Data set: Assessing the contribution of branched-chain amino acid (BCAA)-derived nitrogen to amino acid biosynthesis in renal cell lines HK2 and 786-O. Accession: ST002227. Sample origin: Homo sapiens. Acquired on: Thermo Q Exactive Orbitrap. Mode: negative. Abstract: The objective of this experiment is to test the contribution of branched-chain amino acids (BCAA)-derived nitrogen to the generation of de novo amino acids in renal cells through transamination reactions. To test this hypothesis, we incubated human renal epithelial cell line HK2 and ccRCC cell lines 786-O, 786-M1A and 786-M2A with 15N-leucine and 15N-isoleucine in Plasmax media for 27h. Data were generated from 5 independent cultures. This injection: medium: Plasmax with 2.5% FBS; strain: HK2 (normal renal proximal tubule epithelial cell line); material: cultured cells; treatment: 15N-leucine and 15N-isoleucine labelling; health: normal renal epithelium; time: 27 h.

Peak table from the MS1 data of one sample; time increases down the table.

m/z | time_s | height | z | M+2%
207.087 | 91 | 8.1e4 | - | -
648.423 | 91 | 7.2e4 | - | -
415.233 | 91 | 6.6e4 | - | -
467.264 | 91 | 6.6e4 | - | -
271.118 | 91 | 5.7e4 | - | -
386.182 | 91 | 5.6e4 | - | -
431.219 | 93 | 9.5e5 | 1 | 31
427.233 | 93 | 6.7e5 | 1 | -
253.144 | 93 | 5.6e5 | 1 | -
221.154 | 93 | 3.4e5 | 1 | -
443.228 | 93 | 3.3e5 | 1 | -
359.165 | 93 | 3.3e5 | 1 | -
429.079 | 93 | 3.2e5 | 1 | -
409.222 | 93 | 2.9e5 | 1 | -
114.936 | 93 | 2.8e5 | - | -
235.133 | 93 | 2.0e5 | - | -
735.529 | 93 | 1.9e5 | 1 | -
211.133 | 93 | 1.7e5 | - | -
459.223 | 93 | 1.4e5 | - | -
616.470 | 93 | 1.3e5 | 1 | -
247.169 | 93 | 1.2e5 | - | -
299.026 | 93 | 1.1e5 | - | -
305.175 | 93 | 1.0e5 | - | -
506.324 | 93 | 9.0e4 | - | -
216.106 | 93 | 8.1e4 | - | -
98.813 | 93 | 7.7e4 | - | -
413.217 | 93 | 7.6e4 | - | -
429.213 | 93 | 7.3e4 | - | -
429.300 | 93 | 7.0e4 | - | -
221.800 | 93 | 6.9e4 | - | -
257.139 | 93 | 6.6e4 | - | -
333.149 | 93 | 6.1e4 | - | -
361.150 | 93 | 5.7e4 | - | -
474.233 | 94 | 9.5e5 | 1 | 5
135.066 | 94 | 8.1e5 | - | -
524.277 | 94 | 4.7e5 | 1 | -
526.293 | 94 | 2.7e5 | - | -
447.214 | 94 | 1.8e5 | 1 | 41
249.031 | 94 | 1.7e5 | - | -
417.225 | 94 | 1.2e5 | - | -
502.294 | 94 | 1.2e5 | - | -
291.160 | 94 | 1.1e5 | - | -
528.307 | 94 | 9.3e4 | - | -
610.335 | 94 | 8.7e4 | - | -
463.210 | 94 | 7.3e4 | - | -
247.082 | 94 | 6.6e4 | - | -
328.155 | 94 | 6.3e4 | - | -
478.293 | 95 | 8.3e5 | 1 | -
500.277 | 95 | 5.8e5 | 1 | -
462.298 | 95 | 2.5e5 | 1 | -
475.169 | 95 | 1.9e5 | - | -
633.374 | 95 | 1.8e5 | 1 | -
480.310 | 95 | 1.2e5 | - | -
568.361 | 95 | 9.1e4 | - | -
565.348 | 95 | 7.1e4 | - | -
488.213 | 95 | 5.9e4 | - | -
566.347 | 95 | 5.8e4 | - | -
493.162 | 95 | 5.7e4 | - | -
582.340 | 97 | 6.2e5 | 1 | -
355.064 | 97 | 3.3e5 | 1 | -
436.282 | 97 | 2.7e5 | 1 | -
490.229 | 97 | 2.2e5 | 1 | -
498.262 | 97 | 2.0e5 | - | -
329.161 | 97 | 1.9e5 | - | -
452.277 | 97 | 1.5e5 | - | -
506.223 | 97 | 1.2e5 | - | -
167.037 | 97 | 1.1e5 | - | -
476.277 | 97 | 1.0e5 | - | -
239.092 | 97 | 9.3e4 | - | -
253.086 | 97 | 8.7e4 | - | -
464.313 | 97 | 7.0e4 | - | -
604.324 | 97 | 6.5e4 | - | -
185.118 | 97 | 6.3e4 | - | -
556.324 | 98 | 6.1e5 | 1 | -
402.176 | 98 | 3.3e5 | 1 | -
477.167 | 98 | 1.7e5 | - | -
375.158 | 98 | 1.5e5 | - | -
494.324 | 98 | 1.5e5 | 1 | -
262.144 | 98 | 1.5e5 | - | -
242.176 | 98 | 1.4e5 | - | -
255.102 | 98 | 1.3e5 | - | -
238.108 | 98 | 1.2e5 | - | -
367.154 | 98 | 1.2e5 | - | -
450.261 | 98 | 1.2e5 | - | -
275.113 | 98 | 1.1e5 | - | -
351.033 | 98 | 1.0e5 | - | -
219.186 | 98 | 8.3e4 | - | -
435.250 | 98 | 6.7e4 | - | -
369.191 | 98 | 6.3e4 | - | -
166.044 | 98 | 5.8e4 | - | -
285.125 | 99 | 6.4e5 | 1 | -
248.973 | 99 | 5.5e5 | - | -
540.329 | 99 | 1.8e5 | - | -
307.165 | 99 | 1.4e5 | - | -
526.314 | 99 | 1.3e5 | - | -
223.075 | 99 | 1.3e5 | - | -
355.176 | 99 | 1.1e5 | - | -
337.905 | 99 | 9.5e4 | - | -
385.150 | 99 | 7.9e4 | - | -
237.091 | 99 | 7.8e4 | - | -
209.012 | 99 | 7.5e4 | - | -
188.074 | 100 | 5.2e5 | - | -
245.096 | 100 | 4.0e5 | - | -
171.102 | 100 | 2.4e5 | - | -
403.160 | 100 | 1.3e5 | - | -
353.160 | 100 | 1.1e5 | - | -
554.308 | 100 | 9.4e4 | - | -
174.954 | 100 | 7.0e4 | - | -
387.165 | 102 | 3.1e5 | - | -
227.092 | 102 | 1.2e5 | - | -
341.280 | 102 | 1.0e5 | - | -
187.006 | 102 | 8.6e4 | - | -
297.112 | 102 | 7.3e4 | - | -
197.093 | 103 | 4.1e5 | - | -
154.087 | 103 | 2.5e5 | - | -
182.045 | 103 | 1.4e5 | - | -
202.108 | 103 | 1.3e5 | - | -
381.134 | 103 | 1.3e5 | - | -
201.076 | 103 | 1.1e5 | - | -
216.830 | 103 | 1.0e5 | - | -
198.864 | 103 | 8.2e4 | - | -
243.087 | 103 | 6.7e4 | - | -
111.045 | 103 | 6.4e4 | - | -
211.097 | 103 | 5.9e4 | - | -
160.043 | 104 | 1.1e6 | - | -
129.092 | 104 | 6.6e5 | - | -
183.058 | 104 | 5.5e5 | - | -
103.040 | 104 | 5.1e5 | - | -
580.336 | 104 | 4.5e5 | - | -
189.076 | 104 | 2.5e5 | - | -
595.327 | 104 | 2.5e5 | - | -
227.128 | 104 | 2.3e5 | - | -
523.270 | 104 | 2.3e5 | - | -
166.957 | 104 | 1.7e5 | - | -
345.155 | 104 | 1.6e5 | - | -
140.071 | 104 | 1.6e5 | - | -
136.070 | 104 | 1.4e5 | - | -
215.092 | 104 | 1.3e5 | - | -
158.082 | 104 | 1.3e5 | - | -
310.129 | 104 | 8.6e4 | - | -
233.102 | 104 | 8.6e4 | - | -
316.139 | 104 | 8.0e4 | - | -
90.971 | 106 | 8.0e5 | - | -
205.063 | 106 | 7.6e5 | - | -
183.070 | 106 | 6.6e5 | - | -
183.056 | 106 | 6.6e5 | 1 | -
176.038 | 106 | 6.1e5 | - | -
183.093 | 106 | 5.7e5 | - | -
140.095 | 106 | 5.3e5 | - | -
183.109 | 106 | 4.8e5 | - | -
183.106 | 106 | 4.8e5 | - | -
183.068 | 106 | 4.5e5 | - | -
203.049 | 106 | 4.4e5 | - | -
153.071 | 106 | 3.6e5 | - | -
138.086 | 106 | 3.0e5 | - | -
183.051 | 106 | 2.7e5 | - | -
85.029 | 106 | 2.7e5 | - | -
188.092 | 106 | 2.6e5 | - | -
366.165 | 106 | 2.4e5 | - | -
267.064 | 106 | 2.1e5 | - | -
170.082 | 106 | 2.0e5 | - | -
178.051 | 106 | 1.9e5 | - | -
244.118 | 106 | 1.9e5 | - | -
245.056 | 106 | 1.7e5 | - | -
156.066 | 106 | 1.7e5 | - | -
300.087 | 106 | 1.7e5 | - | -
311.028 | 106 | 1.4e5 | - | -
226.108 | 106 | 1.0e5 | - | -
268.059 | 107 | 6.8e5 | - | -
283.007 | 107 | 4.1e5 | - | -
147.029 | 107 | 1.6e5 | - | -
181.069 | 107 | 1.1e5 | - | -
356.040 | 107 | 8.9e4 | - | -
351.020 | 107 | 8.6e4 | - | -
416.992 | 107 | 8.4e4 | - | -
402.192 | 108 | 9.1e5 | 1 | -
125.900 | 108 | 3.3e5 | - | -
76.970 | 108 | 2.0e5 | - | -
94.993 | 108 | 1.7e5 | - | -
354.052 | 108 | 1.5e5 | - | -
435.024 | 108 | 1.5e5 | - | -
146.028 | 108 | 1.3e5 | - | -
255.087 | 108 | 8.5e4 | - | -
191.082 | 108 | 7.9e4 | - | -
187.060 | 108 | 7.5e4 | - | -
239.039 | 108 | 6.5e4 | - | -
143.034 | 108 | 6.5e4 | - | -
437.213 | 109 | 3.6e5 | - | -
88.040 | 109 | 1.1e5 | - | -
298.029 | 109 | 1.1e5 | - | -
322.076 | 109 | 1.0e5 | - | -
90.971 | 111 | 1.1e6 | - | -
281.098 | 111 | 7.0e5 | 1 | -
195.905 | 111 | 6.1e5 | - | -
96.969 | 111 | 4.7e5 | - | -
272.882 | 111 | 3.8e5 | - | -
117.928 | 111 | 3.5e5 | - | -
143.915 | 111 | 2.8e5 | - | -
85.999 | 111 | 2.7e5 | - | -
156.942 | 111 | 2.5e5 | - | -
184.967 | 111 | 2.4e5 | - | -
99.926 | 111 | 2.2e5 | - | -
122.967 | 111 | 1.8e5 | - | -
192.911 | 111 | 1.8e5 | - | -
196.903 | 111 | 1.6e5 | - | -
318.028 | 111 | 1.5e5 | - | -
240.084 | 111 | 1.5e5 | - | -
140.919 | 111 | 1.4e5 | - | -
222.914 | 111 | 1.3e5 | - | -
146.082 | 111 | 1.0e5 | - | -
300.027 | 111 | 1.0e5 | - | -
172.142 | 111 | 8.0e4 | - | -
168.049 | 111 | 8.0e4 | - | -
126.905 | 111 | 6.6e4 | - | -
98.967 | 111 | 5.9e4 | - | -
134.961 | 111 | 5.9e4 | - | -
144.975 | 112 | 3.7e5 | - | -
95.980 | 112 | 2.9e5 | - | -
392.068 | 112 | 1.6e5 | - | -
242.103 | 112 | 1.3e5 | - | -
262.907 | 112 | 9.5e4 | - | -
249.781 | 112 | 7.6e4 | - | -
303.080 | 112 | 6.9e4 | - | -
194.048 | 112 | 6.1e4 | - | -
137.035 | 112 | 5.8e4 | - | -
105.936 | 113 | 7.8e5 | - | -
165.019 | 113 | 3.9e5 | 1 | -
164.035 | 113 | 3.3e5 | - | -
178.815 | 113 | 3.0e5 | - | -
176.817 | 113 | 2.0e5 | - | -
154.036 | 113 | 1.4e5 | - | -
180.812 | 113 | 1.4e5 | - | -
159.066 | 113 | 1.3e5 | - | -
222.764 | 113 | 1.1e5 | - | -
198.954 | 113 | 9.6e4 | - | -
207.829 | 113 | 9.1e4 | - | -
116.959 | 113 | 6.9e4 | - | -
170.996 | 114 | 7.5e5 | - | -
235.953 | 114 | 2.2e5 | - | -
162.022 | 114 | 1.0e5 | - | -
243.080 | 114 | 9.0e4 | - | -
120.045 | 114 | 7.7e4 | - | -
161.045 | 114 | 6.8e4 | - | -
220.766 | 114 | 5.8e4 | - | -
102.056 | 116 | 3.7e5 | - | -
95.980 | 116 | 3.3e5 | - | -
252.883 | 116 | 1.0e5 | - | -
305.081 | 116 | 6.7e4 | - | -
155.946 | 116 | 6.4e4 | - | -
154.947 | 117 | 6.1e5 | - | -
232.924 | 117 | 5.4e5 | - | -
173.957 | 117 | 3.5e5 | 1 | -
174.954 | 117 | 2.3e5 | - | -
76.970 | 117 | 2.1e5 | - | -
78.919 | 117 | 1.7e5 | - | -
130.050 | 117 | 1.3e5 | - | -
254.881 | 117 | 1.1e5 | - | -
394.850 | 117 | 1.1e5 | - | -
187.097 | 117 | 7.4e4 | - | -
234.921 | 117 | 5.7e4 | - | -
157.123 | 118 | 9.8e5 | - | -
103.999 | 118 | 5.2e5 | - | -
141.923 | 118 | 1.9e5 | - | -
328.878 | 118 | 1.1e5 | - | -
90.971 | 120 | 8.5e5 | - | -
80.917 | 120 | 2.2e5 | - | -
142.917 | 120 | 1.5e5 | - | -
233.923 | 120 | 8.3e4 | - | -
310.901 | 120 | 7.0e4 | - | -
139.092 | 121 | 1.1e6 | - | -
132.923 | 121 | 1.6e5 | - | -
213.963 | 121 | 7.6e4 | - | -
125.900 | 122 | 1.9e5 | - | -
115.920 | 122 | 1.5e5 | - | -
99.081 | 122 | 5.7e4 | - | -
98.949 | 123 | 2.5e5 | - | -
183.105 | 123 | 1.2e5 | - | -
100.946 | 123 | 7.9e4 | - | -
170.028 | 123 | 6.3e4 | - | -
116.907 | 123 | 6.2e4 | - | -
90.971 | 125 | 4.7e5 | - | -
104.987 | 125 | 1.0e5 | - | -
76.012 | 126 | 6.3e5 | - | -
188.986 | 126 | 8.3e4 | - | -
311.168 | 126 | 6.4e4 | - | -
141.011 | 126 | 5.6e4 | - | -
353.048 | 127 | 6.7e5 | - | -
224.762 | 127 | 7.4e4 | - | -
121.029 | 128 | 8.3e5 | - | -
185.089 | 128 | 7.4e4 | - | -
351.020 | 128 | 6.4e4 | - | -
125.900 | 130 | 2.4e5 | - | -
146.024 | 130 | 2.3e5 | - | -
186.973 | 130 | 1.1e5 | - | -
416.992 | 130 | 8.0e4 | - | -
219.185 | 130 | 8.0e4 | - | -
107.934 | 131 | 2.9e5 | - | -
108.996 | 131 | 2.9e5 | - | -
400.867 | 131 | 2.2e5 | - | -
183.091 | 131 | 1.7e5 | - | -
203.834 | 132 | 2.4e5 | - | -
223.798 | 132 | 6.0e4 | - | -
268.924 | 133 | 1.0e5 | - | -
137.035 | 133 | 8.0e4 | - | -
155.107 | 135 | 7.9e4 | - | -
162.902 | 136 | 1.4e5 | - | -
157.123 | 137 | 1.0e6 | - | -
75.002 | 137 | 6.0e4 | - | -
228.931 | 138 | 4.8e5 | - | -
77.013 | 138 | 3.2e5 | - | -
206.949 | 138 | 1.1e5 | - | -
164.899 | 138 | 1.0e5 | - | -
207.829 | 138 | 8.6e4 | - | -
197.031 | 138 | 5.6e4 | - | -
76.970 | 140 | 1.8e5 | - | -
251.779 | 140 | 6.5e4 | - | -
440.859 | 140 | 6.3e4 | - | -
334.895 | 141 | 2.9e5 | - | -
294.903 | 142 | 2.3e5 | - | -
313.930 | 142 | 1.1e5 | - | -
94.029 | 142 | 7.1e4 | - | -
162.959 | 143 | 3.4e5 | - | -
312.914 | 143 | 1.0e5 | - | -
350.869 | 143 | 6.3e4 | - | -
249.781 | 145 | 7.0e4 | - | -
125.900 | 146 | 2.1e5 | - | -
188.939 | 146 | 1.8e5 | - | -
244.170 | 147 | 9.1e4 | - | -
244.905 | 147 | 7.7e4 | - | -
310.877 | 147 | 6.6e4 | - | -
130.931 | 147 | 6.1e4 | - | -
76.012 | 150 | 6.8e5 | - | -
140.978 | 150 | 9.0e4 | - | -
139.975 | 150 | 6.2e4 | - | -
135.970 | 151 | 2.4e5 | - | -
294.178 | 151 | 1.2e5 | - | -
174.059 | 152 | 2.7e5 | - | -
76.970 | 152 | 2.1e5 | - | -
198.864 | 152 | 9.0e4 | - | -
219.186 | 152 | 9.0e4 | - | -
311.168 | 152 | 7.5e4 | - | -
235.121 | 152 | 6.4e4 | - | -
320.895 | 152 | 5.8e4 | - | -
116.928 | 154 | 6.6e5 | - | -
194.868 | 154 | 4.5e5 | - | -
281.248 | 154 | 3.8e5 | - | -
216.830 | 154 | 1.5e5 | - | -
205.866 | 154 | 1.3e5 | - | -
149.060 | 154 | 7.9e4 | - | -
129.019 | 154 | 7.9e4 | - | -
132.929 | 154 | 7.8e4 | - | -
462.298 | 154 | 7.2e4 | - | -
121.065 | 154 | 5.9e4 | - | -
325.183 | 154 | 5.8e4 | - | -
154.087 | 155 | 5.7e5 | - | -
116.934 | 155 | 4.3e5 | - | -
115.040 | 155 | 4.1e5 | - | -
283.263 | 155 | 3.6e5 | 1 | -
98.024 | 155 | 2.5e5 | - | -
478.293 | 155 | 2.2e5 | 1 | -
260.128 | 155 | 2.1e5 | - | -
556.324 | 155 | 1.5e5 | - | -
582.340 | 155 | 1.3e5 | - | -
160.043 | 155 | 9.4e4 | - | -
172.142 | 155 | 8.4e4 | - | -
213.185 | 155 | 7.3e4 | - | -
152.071 | 155 | 7.2e4 | - | -
231.080 | 156 | 4.6e5 | - | -
212.834 | 156 | 4.1e5 | - | -
135.045 | 156 | 2.8e5 | - | -
597.303 | 156 | 1.8e5 | - | -
375.030 | 156 | 1.6e5 | - | -
397.197 | 156 | 7.4e4 | - | -
226.108 | 156 | 5.8e4 | - | -
203.049 | 157 | 1.0e6 | - | -
153.071 | 157 | 8.0e5 | - | -
138.019 | 157 | 6.8e5 | - | -
129.092 | 157 | 6.3e5 | - | -
267.064 | 157 | 6.1e5 | - | -
138.086 | 157 | 5.8e5 | - | -
245.056 | 157 | 4.9e5 | - | -
196.866 | 157 | 4.5e5 | - | -
134.047 | 157 | 4.3e5 | - | -
117.055 | 157 | 3.5e5 | - | -
178.051 | 157 | 3.3e5 | - | -
273.083 | 157 | 3.2e5 | - | -
125.900 | 157 | 3.2e5 | - | -
223.074 | 157 | 3.2e5 | - | -
411.135 | 157 | 3.0e5 | - | -
126.060 | 157 | 2.6e5 | - | -
388.146 | 157 | 2.1e5 | - | -
189.076 | 157 | 1.8e5 | - | -
272.014 | 157 | 1.1e5 | - | -
94.978 | 157 | 9.7e4 | - | -
316.139 | 157 | 9.3e4 | - | -
227.128 | 157 | 8.2e4 | - | -
91.996 | 157 | 6.5e4 | - | -
402.192 | 159 | 8.2e5 | 1 | -
133.991 | 159 | 5.7e5 | - | -
85.029 | 159 | 5.3e5 | - | -
